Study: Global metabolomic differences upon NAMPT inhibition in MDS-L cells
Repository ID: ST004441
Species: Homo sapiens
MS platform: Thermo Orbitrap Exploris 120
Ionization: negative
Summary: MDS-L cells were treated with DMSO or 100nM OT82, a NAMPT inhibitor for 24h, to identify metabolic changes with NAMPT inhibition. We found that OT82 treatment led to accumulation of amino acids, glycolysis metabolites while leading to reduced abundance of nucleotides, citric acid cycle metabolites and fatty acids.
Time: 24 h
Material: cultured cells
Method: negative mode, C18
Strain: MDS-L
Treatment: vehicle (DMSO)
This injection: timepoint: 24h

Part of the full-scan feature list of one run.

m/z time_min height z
606.956 2.36 8.1e4 -
229.108 2.36 7.5e4 -
117.056 2.36 7.0e4 -
505.375 2.36 6.5e4 -
118.918 2.36 6.4e4 -
285.207 2.36 6.2e4 -
126.905 2.36 5.8e4 -
257.140 2.36 4.5e4 -
368.193 2.36 3.8e4 -
137.987 2.36 3.5e4 -
568.982 2.37 2.0e5 -
423.074 2.37 1.3e5 -
629.003 2.37 1.2e5 -
215.056 2.37 8.6e4 -
203.056 2.37 6.1e4 -
289.129 2.37 5.0e4 -
417.212 2.37 4.5e4 -
325.257 2.37 3.6e4 -
489.269 2.37 3.2e4 -
110.976 2.37 1.1e5 -
443.259 2.37 7.6e4 -
114.020 2.37 5.3e4 -
501.398 2.37 4.5e4 -
398.258 2.37 3.7e4 -
438.253 2.37 3.6e4 -
87.009 2.37 2.7e5 -
243.087 2.37 9.7e4 -
199.007 2.37 9.5e4 -
283.228 2.37 8.9e4 -
69.009 2.37 5.6e4 -
207.012 2.37 4.2e4 -
686.469 2.37 3.1e4 -
663.029 2.38 8.5e4 -
96.009 2.38 4.1e4 -
183.066 2.38 3.9e4 -
712.988 2.38 3.8e4 -
147.019 2.38 4.8e4 -
581.318 2.38 4.6e4 -
472.267 2.38 4.3e4 -
645.993 2.39 3.1e5 -
670.038 2.39 2.7e5 -
673.012 2.39 1.2e5 -
647.990 2.39 1.1e5 -
330.292 2.39 6.4e4 -
225.796 2.39 5.9e4 -
393.313 2.39 5.1e4 -
679.024 2.39 4.8e4 -
117.020 2.39 3.8e4 -
134.047 2.39 3.6e4 -
545.264 2.39 2.8e4 -
656.022 2.39 1.3e5 -
793.502 2.39 4.9e4 -
143.108 2.39 4.4e4 -
767.542 2.39 4.1e4 -
678.451 2.39 4.0e4 -
272.231 2.39 3.4e4 -
130.931 2.39 3.1e4 -
152.002 2.40 7.4e4 -
320.190 2.40 4.9e4 -
227.074 2.40 4.5e4 -
136.991 2.40 3.5e4 -
187.061 2.40 1.7e5 -
586.532 2.40 6.3e4 -
442.266 2.40 6.2e4 -
158.975 2.40 6.0e4 -
816.576 2.40 5.5e4 -
270.216 2.40 4.9e4 -
240.077 2.40 3.7e4 -
564.344 2.41 3.5e5 -
311.259 2.41 7.4e4 -
521.387 2.41 6.5e4 -
162.914 2.41 5.3e4 -
299.114 2.41 4.7e4 -
325.257 2.41 4.6e4 -
487.268 2.41 4.4e4 -
685.464 2.41 3.9e4 -
175.061 2.41 6.9e4 -
169.087 2.41 6.2e4 -
231.051 2.41 4.8e4 -
616.359 2.41 4.4e4 -
587.471 2.41 3.8e4 -
250.145 2.42 3.1e5 1
211.170 2.42 2.7e5 1
367.270 2.42 6.8e4 -
517.375 2.42 4.6e4 -
162.866 2.42 4.6e4 -
103.957 2.42 3.8e4 -
112.923 2.42 3.7e4 -
233.103 2.42 3.3e4 -
826.559 2.42 3.3e4 -
541.466 2.42 1.1e5 -
299.223 2.42 5.1e4 -
399.975 2.42 5.0e4 -
510.263 2.42 4.4e4 -
565.348 2.42 1.1e5 1
617.063 2.42 9.6e4 -
295.228 2.42 7.4e4 -
599.508 2.42 5.9e4 -
811.532 2.42 5.5e4 -
698.471 2.42 5.1e4 -
261.098 2.42 4.3e4 -
122.976 2.42 4.2e4 -
171.066 2.43 1.0e5 -
169.834 2.43 1.0e5 -
174.049 2.43 9.2e4 -
389.182 2.43 4.5e4 -
146.962 2.43 4.4e4 -
287.150 2.43 4.0e4 -
189.077 2.43 4.0e4 -
117.020 2.43 2.9e4 -
537.384 2.43 2.0e5 -
479.357 2.43 5.7e4 -
160.943 2.43 5.6e4 -
68.002 2.43 5.0e4 -
678.451 2.43 4.3e4 -
527.199 2.43 4.3e4 -
249.078 2.43 4.0e4 -
171.832 2.43 3.4e4 -
704.569 2.43 3.1e4 -
317.161 2.43 3.0e4 -
580.339 2.44 2.6e5 1
585.529 2.44 1.5e5 -
845.533 2.44 6.7e4 -
775.549 2.44 6.3e4 -
445.247 2.44 4.8e4 -
393.313 2.44 4.8e4 -
85.004 2.44 3.6e4 -
505.375 2.44 2.2e5 1
611.329 2.44 1.2e5 -
214.189 2.44 6.1e4 -
68.014 2.44 4.8e4 -
404.328 2.44 4.3e4 -
542.301 2.44 3.8e4 -
366.221 2.45 3.9e5 -
607.443 2.45 1.4e5 1
281.173 2.45 1.4e5 -
673.563 2.45 8.3e4 1
126.905 2.45 5.7e4 -
66.018 2.45 5.2e4 -
507.191 2.45 5.0e4 -
544.485 2.45 4.8e4 -
295.158 2.45 4.2e4 -
129.976 2.45 2.8e4 -
361.187 2.45 1.9e5 -
301.166 2.45 1.8e5 -
337.143 2.45 1.2e5 -
347.171 2.45 6.5e4 -
122.024 2.45 4.2e4 -
94.981 2.46 1.8e5 -
159.942 2.46 7.0e4 -
156.991 2.46 6.5e4 -
333.220 2.46 4.5e4 -
112.923 2.46 4.0e4 -
137.987 2.46 3.8e4 -
249.985 2.46 3.7e4 -
315.181 2.46 3.4e4 -
83.050 2.46 3.4e4 -
96.009 2.46 3.1e4 -
122.024 2.46 3.0e4 -
239.060 2.46 5.6e4 -
279.164 2.46 5.6e4 -
303.109 2.46 5.0e4 -
112.999 2.46 3.4e4 -
288.778 2.46 3.1e4 -
779.517 2.46 7.4e4 -
310.178 2.46 7.3e4 -
527.199 2.46 7.3e4 -
297.280 2.46 7.3e4 -
153.869 2.46 6.4e4 -
242.176 2.46 6.4e4 -
269.249 2.46 5.5e4 -
301.129 2.46 5.5e4 -
285.098 2.46 5.4e4 -
168.034 2.46 4.4e4 -
141.924 2.46 4.3e4 -
841.579 2.46 3.5e4 -
87.009 2.47 2.5e5 -
447.064 2.47 2.0e5 -
613.560 2.47 1.1e5 -
213.077 2.47 7.6e4 -
221.082 2.47 7.3e4 -
627.539 2.47 5.5e4 -
671.297 2.47 5.2e4 -
344.170 2.47 5.0e4 -
211.134 2.47 5.0e4 -
449.061 2.47 4.7e4 -
147.019 2.47 4.2e4 -
156.997 2.47 5.8e4 -
220.968 2.47 3.2e4 -
182.989 2.47 3.1e4 -
511.313 2.47 2.9e4 -
218.852 2.48 3.6e4 -
795.550 2.48 3.6e4 -
116.893 2.48 3.1e4 -
269.212 2.48 1.9e5 -
248.973 2.48 5.7e4 -
227.129 2.48 4.2e4 -
481.302 2.49 5.9e4 -
331.140 2.49 4.3e4 -
240.077 2.49 3.7e4 -
117.020 2.49 3.2e4 -
299.202 2.49 1.9e5 -
629.497 2.49 9.0e4 -
103.957 2.49 4.9e4 -
68.002 2.49 3.8e4 -
343.140 2.49 3.7e4 -
571.326 2.49 3.6e4 -
308.198 2.49 3.1e4 -
395.293 2.50 3.7e4 -
145.039 2.50 3.6e4 -
116.905 2.50 2.9e4 -
369.301 2.50 1.2e5 -
443.259 2.50 7.8e4 -
113.989 2.50 6.0e4 -
341.270 2.50 5.0e4 -
112.999 2.50 3.6e4 -
381.260 2.51 4.3e4 -
623.215 2.51 3.1e4 -
378.301 2.51 2.8e4 -
271.228 2.51 3.9e5 1
159.942 2.51 9.3e4 -
633.459 2.51 6.3e4 -
521.387 2.51 5.2e4 -
536.406 2.51 4.7e4 -
479.356 2.51 4.4e4 -
473.367 2.51 3.4e4 -
82.954 2.51 3.3e5 -
555.482 2.51 1.3e5 -
227.093 2.51 9.6e4 -
217.108 2.51 5.7e4 -
261.098 2.52 6.2e4 -
442.266 2.52 6.0e4 -
321.211 2.52 5.2e4 -
129.976 2.52 4.3e4 -
399.975 2.52 4.2e4 -
552.365 2.52 3.8e4 -
841.579 2.52 3.8e4 -
138.020 2.52 3.4e4 -
544.485 2.52 9.0e4 -
711.981 2.52 6.2e4 -
767.542 2.52 4.6e4 -
79.018 2.52 3.7e4 -
301.217 2.53 1.9e5 1
556.485 2.53 5.9e4 -
71.014 2.53 4.8e4 -
515.282 2.53 4.3e4 -
580.361 2.53 4.2e4 -
368.219 2.53 3.2e4 -
564.344 2.53 2.5e5 1
687.579 2.53 4.2e4 -
223.028 2.54 1.3e5 -
342.173 2.54 8.7e4 -
165.041 2.54 5.4e4 -
157.872 2.54 4.8e4 -
116.947 2.54 3.0e4 -
165.019 2.54 3.0e5 -
239.060 2.54 2.8e5 -
99.926 2.54 2.5e5 -
669.298 2.54 1.8e5 -
748.522 2.54 1.2e5 -
381.231 2.54 1.0e5 -
497.093 2.54 8.2e4 -
212.979 2.54 7.0e4 -
185.045 2.54 6.9e4 -
596.348 2.54 6.6e4 -
168.034 2.54 6.4e4 -
876.506 2.54 6.4e4 -
240.059 2.54 5.9e4 -
179.035 2.54 5.5e4 -
227.074 2.54 4.7e4 -
269.249 2.54 4.6e4 -
113.061 2.54 4.3e4 -
84.009 2.54 3.8e4 -
285.135 2.54 3.2e4 -
581.318 2.54 3.1e4 -
688.581 2.54 3.1e4 -
96.009 2.54 2.9e4 -
862.553 2.54 2.9e4 -
138.971 2.54 2.8e4 -
366.217 2.55 1.1e5 -
126.905 2.55 5.9e4 -
143.108 2.55 4.2e4 -
811.533 2.55 3.5e4 -
569.329 2.55 8.6e4 -
241.996 2.55 5.9e4 -
614.563 2.55 5.6e4 -
271.082 2.55 5.1e4 -
317.161 2.55 4.6e4 -
779.567 2.55 4.3e4 -
805.579 2.55 3.6e4 -
103.957 2.55 3.6e4 -
199.134 2.55 3.1e4 -
158.871 2.55 1.3e5 -
816.576 2.55 5.4e4 -
501.398 2.55 3.9e4 -
169.087 2.55 3.9e4 -
136.991 2.55 3.4e4 -
543.481 2.56 1.9e5 -
405.286 2.56 4.1e4 -
820.600 2.56 4.1e4 -
627.539 2.56 3.4e4 -
311.259 2.56 3.2e4 -
112.923 2.56 2.8e4 -
161.914 2.56 3.7e5 -
298.247 2.56 4.7e4 -
189.077 2.56 3.6e4 -
527.200 2.56 3.1e4 -
122.976 2.57 5.1e4 -
339.290 2.57 1.4e5 -
227.129 2.57 3.4e4 -
69.009 2.58 4.7e4 -
218.852 2.58 4.2e4 -
385.100 2.58 4.2e4 -
479.356 2.58 3.7e4 -
311.981 2.58 3.4e4 -
325.079 2.58 1.1e5 -
147.019 2.58 4.2e4 -
160.912 2.58 3.1e4 -
173.118 2.58 3.0e4 -
128.942 2.59 5.0e4 -
223.020 2.59 3.5e4 -
787.533 2.59 3.5e4 -
113.061 2.59 3.3e4 -
145.087 2.59 3.3e4 -
533.352 2.59 3.5e5 -
678.297 2.59 1.4e5 -
251.202 2.59 9.4e4 -
517.394 2.59 8.4e4 -
701.539 2.59 4.8e4 -
678.451 2.59 4.6e4 -
773.533 2.59 4.2e4 -
678.553 2.59 4.0e4 -
116.893 2.59 3.8e4 -
215.129 2.59 3.0e4 -
313.175 2.59 3.0e4 -
614.358 2.60 2.6e5 1
747.518 2.60 2.1e5 -
441.263 2.60 2.0e5 -
611.384 2.60 1.5e5 -
173.082 2.60 9.3e4 -
474.388 2.60 8.8e4 -
257.067 2.60 5.4e4 -
127.077 2.60 4.1e4 -
571.326 2.60 4.0e4 -
535.348 2.60 3.2e4 -
657.529 2.60 1.1e5 -
393.313 2.60 3.9e4 -
779.569 2.60 3.7e4 -
68.002 2.60 3.5e4 -
134.047 2.60 3.3e4 -
320.190 2.60 4.2e4 -
220.968 2.60 3.0e4 -
187.098 2.61 1.1e5 -
128.933 2.61 4.9e4 -
158.082 2.61 3.8e4 -
179.056 2.61 3.3e4 -
79.018 2.61 3.3e4 -
163.040 2.61 8.0e4 -
271.119 2.61 7.9e4 -
136.991 2.61 6.9e4 -
169.087 2.61 4.6e4 -
329.124 2.61 4.4e4 -
113.024 2.61 3.6e4 -
180.957 2.61 3.5e4 -
399.252 2.61 3.4e4 -
239.202 2.62 1.5e5 -
429.213 2.62 1.3e5 -
135.945 2.62 6.5e4 -
204.973 2.62 6.3e4 -
612.331 2.62 6.0e4 -
507.190 2.62 5.7e4 -
569.497 2.62 4.9e4 -
392.284 2.62 4.4e4 -
242.176 2.62 4.3e4 -
212.999 2.62 4.0e4 -
704.569 2.62 4.0e4 -
521.387 2.62 3.9e4 -
826.560 2.62 3.7e4 -
287.150 2.62 5.2e4 -
71.014 2.62 3.9e4 -
181.018 2.62 3.5e4 -
207.106 2.62 3.2e4 -
538.377 2.62 3.1e4 -
285.244 2.63 1.8e5 -
285.134 2.63 4.0e4 -
185.118 2.63 5.6e4 -
233.103 2.63 3.7e4 -
138.020 2.63 3.4e4 -
66.018 2.63 3.3e4 -
155.035 2.63 3.1e4 -
425.258 2.63 3.1e4 -
134.047 2.63 2.9e4 -
129.976 2.64 5.8e4 -
156.997 2.64 4.9e4 -
472.258 2.64 4.9e4 -
580.360 2.64 4.0e4 -
275.114 2.64 2.8e4 -
241.217 2.64 1.8e5 -
118.016 2.64 1.0e5 -
647.306 2.64 3.7e4 -
